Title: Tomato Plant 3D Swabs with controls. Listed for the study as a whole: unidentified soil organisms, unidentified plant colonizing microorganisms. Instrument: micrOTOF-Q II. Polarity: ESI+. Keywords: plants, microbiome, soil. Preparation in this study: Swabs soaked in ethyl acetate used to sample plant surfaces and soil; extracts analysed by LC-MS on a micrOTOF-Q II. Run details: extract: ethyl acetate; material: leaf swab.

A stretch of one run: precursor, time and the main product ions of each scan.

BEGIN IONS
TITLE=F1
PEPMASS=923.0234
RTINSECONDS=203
250.906 20
321.930 21
339.943 17
341.942 11
342.921 15
433.940 28
453.944 34
454.940 15
545.955 13
563.955 22
565.963 47
566.959 11
657.977 13
677.974 84
678.970 20
789.988 100
790.997 16
923.013 93
END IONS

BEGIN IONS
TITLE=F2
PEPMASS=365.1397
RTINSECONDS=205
165.033 5
177.027 10
195.040 8
197.031 3
243.102 8
311.296 6
324.364 5
344.872 5
362.241 12
365.141 100
END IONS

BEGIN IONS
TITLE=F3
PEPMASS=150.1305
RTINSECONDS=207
120.080 3
134.098 6
135.105 46
136.108 4
150.129 100
END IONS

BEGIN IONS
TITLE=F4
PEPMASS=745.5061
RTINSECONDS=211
123.121 5
128.110 7
169.194 10
302.190 7
303.206 12
362.235 19
363.191 4
409.319 4
645.435 5
743.475 8
745.501 100
END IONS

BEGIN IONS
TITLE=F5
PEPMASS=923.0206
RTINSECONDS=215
257.939 11
317.932 11
319.929 18
321.928 35
339.939 13
423.171 18
431.939 13
433.943 19
453.948 42
454.925 33
545.960 17
563.958 15
565.959 49
566.946 14
677.974 100
789.987 86
790.998 28
807.991 13
END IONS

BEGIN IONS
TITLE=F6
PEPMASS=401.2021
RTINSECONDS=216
176.961 5
212.972 5
266.992 10
285.000 6
290.891 8
311.291 12
312.188 5
336.307 7
399.313 17
401.199 100
END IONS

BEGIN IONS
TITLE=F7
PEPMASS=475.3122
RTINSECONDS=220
293.183 3
473.344 100
475.319 15
END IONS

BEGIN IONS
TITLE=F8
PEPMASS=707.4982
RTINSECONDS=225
340.324 3
341.314 3
401.183 3
678.376 4
707.488 100
END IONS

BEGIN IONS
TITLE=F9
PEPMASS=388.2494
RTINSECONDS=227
148.115 3
176.098 6
194.115 4
219.152 4
276.127 31
277.126 3
283.273 4
328.224 8
329.230 5
338.017 4
341.895 4
385.299 8
386.289 4
388.246 100
END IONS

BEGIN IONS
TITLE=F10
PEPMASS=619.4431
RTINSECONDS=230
302.208 11
312.253 6
340.198 3
619.441 100
END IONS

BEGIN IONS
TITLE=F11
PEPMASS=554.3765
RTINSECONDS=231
234.184 5
262.163 4
278.149 4
357.187 7
358.193 4
368.317 7
385.189 5
409.296 22
419.177 5
467.366 6
535.489 5
551.387 4
552.341 6
554.370 100
END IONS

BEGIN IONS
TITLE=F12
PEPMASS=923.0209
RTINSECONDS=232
229.926 10
250.913 21
319.938 18
321.934 23
433.929 13
451.943 17
453.943 30
454.945 11
543.963 13
545.959 22
565.967 30
566.958 12
657.979 15
677.982 87
678.976 11
789.993 73
790.985 14
923.014 100
END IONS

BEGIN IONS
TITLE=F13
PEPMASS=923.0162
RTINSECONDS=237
247.944 17
260.166 13
319.936 19
321.930 36
413.938 17
418.511 14
431.954 16
453.948 29
454.928 15
545.956 19
565.964 45
566.944 16
632.524 16
675.993 16
677.977 63
789.990 100
790.993 23
923.008 99
END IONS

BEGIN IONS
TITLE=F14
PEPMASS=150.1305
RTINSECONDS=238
134.097 13
135.105 51
136.108 6
150.129 100
END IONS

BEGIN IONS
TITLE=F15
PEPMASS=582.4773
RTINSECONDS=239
166.157 4
311.296 35
312.298 10
368.352 100
369.355 19
394.361 10
395.354 3
582.472 18
END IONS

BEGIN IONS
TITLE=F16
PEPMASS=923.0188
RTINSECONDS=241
299.928 16
319.937 32
321.932 25
342.906 15
451.956 13
453.952 17
454.938 10
545.953 35
563.966 14
565.970 61
566.943 18
657.964 25
675.981 24
677.978 79
678.972 13
789.988 70
790.997 30
923.009 100
END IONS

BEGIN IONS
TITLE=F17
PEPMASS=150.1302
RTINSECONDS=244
120.079 3
134.098 7
135.106 58
136.108 5
150.129 100
END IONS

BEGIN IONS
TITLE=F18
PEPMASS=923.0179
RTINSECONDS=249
247.930 11
248.929 13
250.919 14
321.932 27
431.952 16
433.944 11
453.955 24
454.937 12
543.960 15
545.956 17
565.962 40
657.970 15
677.979 76
678.977 23
789.998 69
790.986 21
807.990 10
923.012 100
END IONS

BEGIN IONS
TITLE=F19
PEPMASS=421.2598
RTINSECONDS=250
153.056 100
171.067 48
171.140 32
305.178 21
309.136 99
310.134 23
361.235 42
362.226 12
366.193 12
419.304 15
END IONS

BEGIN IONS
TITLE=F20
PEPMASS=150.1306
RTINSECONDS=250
120.081 2
134.100 7
135.104 49
136.107 3
150.129 100
END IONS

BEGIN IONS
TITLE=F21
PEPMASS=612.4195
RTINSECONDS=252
212.121 11
223.829 11
455.671 9
497.179 8
544.235 11
546.216 12
610.352 6
612.412 100
END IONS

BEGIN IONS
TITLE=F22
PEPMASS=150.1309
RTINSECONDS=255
120.080 3
122.101 3
134.098 7
135.106 47
136.107 3
150.129 100
END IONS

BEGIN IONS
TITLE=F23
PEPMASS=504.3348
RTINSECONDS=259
205.116 6
236.138 6
237.133 6
243.149 8
252.116 6
332.178 5
442.290 8
444.304 34
445.310 13
466.373 6
501.352 4
502.316 10
504.329 100
END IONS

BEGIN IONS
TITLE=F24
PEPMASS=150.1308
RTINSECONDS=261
120.082 3
134.097 11
135.106 65
136.108 5
150.129 100
END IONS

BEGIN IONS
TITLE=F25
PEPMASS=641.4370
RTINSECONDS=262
335.233 3
443.278 3
458.847 2
541.311 5
548.334 3
606.914 4
639.405 3
641.435 100
END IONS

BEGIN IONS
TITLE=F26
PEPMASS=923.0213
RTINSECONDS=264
238.963 14
250.914 22
299.919 11
321.925 40
421.136 12
433.939 24
453.947 44
454.935 18
543.956 16
563.968 15
565.960 30
657.976 14
675.971 24
677.975 78
678.980 15
789.995 100
790.987 21
923.017 95
END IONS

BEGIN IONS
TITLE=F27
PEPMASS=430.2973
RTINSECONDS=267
244.102 5
268.884 3
310.677 3
318.174 20
319.172 3
374.242 3
398.428 3
428.421 4
430.295 100
END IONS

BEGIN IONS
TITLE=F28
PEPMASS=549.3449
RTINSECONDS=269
172.126 9
230.123 5
246.142 6
276.159 8
277.163 9
290.087 7
313.199 7
322.173 5
377.208 14
378.222 21
379.234 5
434.286 6
437.211 21
489.321 46
490.323 7
546.377 12
547.374 8
549.341 100
END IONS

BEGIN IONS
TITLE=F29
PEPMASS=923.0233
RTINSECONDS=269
236.839 24
319.931 14
321.937 27
329.980 14
404.199 15
430.300 24
431.947 21
433.944 16
453.945 21
516.330 39
519.273 27
565.973 48
566.967 19
657.958 29
677.977 59
789.992 80
790.997 35
923.014 100
END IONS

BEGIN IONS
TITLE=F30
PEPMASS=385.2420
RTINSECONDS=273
160.988 11
297.221 3
313.208 8
314.201 6
329.178 100
330.183 15
333.245 3
383.306 7
END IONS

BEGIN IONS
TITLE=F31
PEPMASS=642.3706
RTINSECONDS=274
155.033 6
277.147 13
388.215 100
389.220 27
390.222 10
497.278 19
502.240 13
519.251 7
532.295 3
567.277 4
584.378 5
585.286 3
642.364 27
END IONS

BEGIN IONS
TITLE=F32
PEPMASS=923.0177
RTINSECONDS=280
248.924 10
299.935 11
321.922 25
339.948 10
383.942 10
452.248 12
453.948 27
519.264 38
543.966 14
563.963 10
565.962 15
566.961 10
582.371 10
677.974 66
678.974 14
789.989 94
790.992 30
923.012 100
END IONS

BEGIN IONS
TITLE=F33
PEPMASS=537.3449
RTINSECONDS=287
193.047 8
213.080 15
214.085 10
361.146 9
363.187 13
385.147 9
424.197 11
441.210 31
442.215 9
477.310 22
479.254 15
495.259 12
496.291 10
497.273 100
498.284 34
499.275 9
535.318 39
537.337 54
END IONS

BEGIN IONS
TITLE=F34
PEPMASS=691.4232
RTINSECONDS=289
331.218 3
385.229 3
415.173 1
447.327 1
505.317 2
565.371 2
630.415 1
648.364 2
688.557 1
691.417 100
END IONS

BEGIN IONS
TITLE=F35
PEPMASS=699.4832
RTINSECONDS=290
385.234 3
457.257 3
519.243 3
596.686 5
611.176 5
697.428 5
699.476 100
END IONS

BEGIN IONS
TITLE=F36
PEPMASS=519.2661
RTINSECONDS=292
479.267 100
480.268 25
481.278 8
517.385 5
519.258 55
END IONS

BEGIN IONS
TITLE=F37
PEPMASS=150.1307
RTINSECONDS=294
120.083 2
134.098 5
135.106 48
136.110 5
150.130 100
END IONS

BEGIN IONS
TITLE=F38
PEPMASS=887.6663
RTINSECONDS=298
320.170 4
421.164 5
533.280 11
551.288 12
552.281 4
607.341 7
663.405 41
664.416 10
665.410 7
697.115 5
775.531 29
776.534 11
777.532 10
830.704 4
883.536 17
884.526 19
885.549 11
887.664 100
END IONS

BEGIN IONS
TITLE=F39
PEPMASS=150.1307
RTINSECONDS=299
120.082 2
122.102 2
134.098 8
135.105 50
136.108 7
150.129 100
END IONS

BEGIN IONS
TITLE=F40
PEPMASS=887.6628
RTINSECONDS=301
421.134 4
463.302 6
533.269 7
534.273 9
551.284 14
645.423 6
663.406 29
664.408 7
665.395 7
703.948 4
719.478 4
775.539 27
776.544 13
777.537 6
883.541 19
884.542 24
885.532 9
887.658 100
END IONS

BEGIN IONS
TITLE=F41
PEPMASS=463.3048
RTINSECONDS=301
351.180 18
352.184 4
353.188 1
403.273 1
407.243 2
408.228 1
423.315 1
436.421 1
460.333 1
461.313 1
463.303 100
END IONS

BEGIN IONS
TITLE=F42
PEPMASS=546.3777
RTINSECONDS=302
113.061 5
207.068 6
225.086 4
265.073 6
288.191 6
377.191 10
407.359 5
432.236 8
433.251 5
434.257 15
437.220 12
488.297 7
489.321 26
490.311 5
491.330 5
543.420 19
544.368 41
546.377 100
END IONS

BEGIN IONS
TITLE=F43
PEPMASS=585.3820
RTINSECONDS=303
203.144 4
219.178 25
220.184 6
277.177 4
293.179 3
309.185 4
312.191 3
333.217 4
401.199 7
415.172 4
519.262 7
520.253 3
583.176 4
583.365 100
585.380 87
END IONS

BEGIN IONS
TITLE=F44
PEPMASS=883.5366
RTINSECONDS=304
395.226 15
495.214 16
524.244 19
533.277 44
551.283 69
567.366 16
589.380 17
645.392 18
663.407 72
693.333 22
724.424 20
775.539 100
841.503 17
883.538 40
END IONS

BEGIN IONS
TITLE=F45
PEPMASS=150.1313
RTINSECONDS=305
120.081 2
134.098 11
135.106 50
136.108 5
150.129 100
END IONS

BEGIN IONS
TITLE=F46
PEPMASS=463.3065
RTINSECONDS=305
349.261 6
351.176 18
352.179 5
407.252 11
423.305 5
424.314 6
427.316 5
460.364 4
461.334 14
463.307 100
END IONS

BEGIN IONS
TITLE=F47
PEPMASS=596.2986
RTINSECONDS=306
311.299 1
428.164 3
441.226 2
442.226 1
481.280 2
487.269 2
497.278 6
498.283 7
499.314 2
537.311 4
541.359 1
559.782 2
592.430 2
593.363 2
594.365 1
596.294 100
END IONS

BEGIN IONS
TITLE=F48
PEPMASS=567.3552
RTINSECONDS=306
124.087 7
150.126 8
151.069 8
253.077 10
277.179 31
278.186 7
327.167 19
363.270 8
451.216 7
453.243 13
503.331 13
504.365 8
506.353 9
515.234 7
563.351 14
564.359 57
565.360 43
567.355 100
END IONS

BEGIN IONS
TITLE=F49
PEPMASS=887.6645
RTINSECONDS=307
124.116 4
465.328 6
533.284 6
534.299 4
551.286 10
552.265 3
553.274 3
589.344 3
613.369 4
645.394 8
663.404 33
664.408 17
665.416 3
775.533 36
776.536 18
777.544 9
885.553 4
887.659 100
END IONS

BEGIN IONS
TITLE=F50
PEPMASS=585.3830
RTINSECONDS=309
583.365 100
585.378 24
END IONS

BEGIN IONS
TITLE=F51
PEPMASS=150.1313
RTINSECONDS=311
120.083 2
134.098 7
135.106 52
136.108 7
150.129 100
END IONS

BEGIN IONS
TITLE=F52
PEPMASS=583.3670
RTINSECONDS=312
277.173 2
281.136 2
282.146 1
329.173 1
378.276 1
383.358 1
401.199 7
403.209 1
415.172 5
416.177 1
423.232 2
539.311 1
579.374 1
581.454 1
583.364 100
END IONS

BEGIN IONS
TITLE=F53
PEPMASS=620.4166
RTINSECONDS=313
150.134 5
173.080 7
280.150 9
289.196 5
317.217 4
329.244 4
335.208 5
336.186 6
340.356 6
391.275 5
440.772 8
478.311 5
555.410 5
560.403 6
581.491 7
617.445 6
618.432 17
620.414 100
END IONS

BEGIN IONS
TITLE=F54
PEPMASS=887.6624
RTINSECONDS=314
377.240 3
439.153 4
439.328 3
440.167 3
477.316 5
533.269 7
534.264 3
551.285 9
552.303 3
589.336 3
663.404 21
664.411 7
665.426 5
775.533 35
776.534 21
777.529 6
831.591 3
887.660 100
END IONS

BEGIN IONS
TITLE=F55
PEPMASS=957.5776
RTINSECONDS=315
150.128 7
219.178 7
369.204 14
443.239 10
473.259 8
477.321 9
567.388 7
623.372 8
631.411 8
662.411 8
675.392 7
677.393 25
703.414 8
704.414 13
931.168 7
953.576 58
954.581 47
955.593 100
END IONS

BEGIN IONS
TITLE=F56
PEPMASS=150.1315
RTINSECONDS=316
120.082 1
134.097 8
135.105 40
136.108 6
150.129 100
END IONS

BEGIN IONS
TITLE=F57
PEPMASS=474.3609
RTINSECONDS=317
153.057 2
248.095 2
249.068 6
305.131 14
306.134 5
360.213 10
361.194 39
362.224 20
363.226 6
365.195 12
367.069 2
413.263 4
417.267 8
418.275 2
471.339 3
471.472 2
472.341 12
474.354 100
END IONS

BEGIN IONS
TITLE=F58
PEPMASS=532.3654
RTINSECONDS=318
165.090 2
361.195 5
362.196 2
393.283 3
401.221 2
417.249 4
457.286 2
474.320 3
489.313 2
495.297 54
496.306 6
513.324 2
529.384 3
530.428 2
532.359 100
END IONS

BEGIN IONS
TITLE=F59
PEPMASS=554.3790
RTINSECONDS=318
150.127 75
161.113 34
164.149 26
203.116 23
220.134 26
248.131 30
266.158 29
267.147 47
391.286 27
414.277 33
443.285 38
446.241 28
550.343 27
550.620 57
551.332 86
551.626 100
552.344 69
552.562 55
END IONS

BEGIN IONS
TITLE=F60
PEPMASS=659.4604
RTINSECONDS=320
201.133 23
246.152 55
256.135 31
274.144 84
292.159 56
293.156 37
314.135 39
426.257 38
481.282 23
486.281 100
487.331 21
538.388 46
546.300 59
547.323 31
548.345 24
598.409 95
599.420 51
600.412 26
END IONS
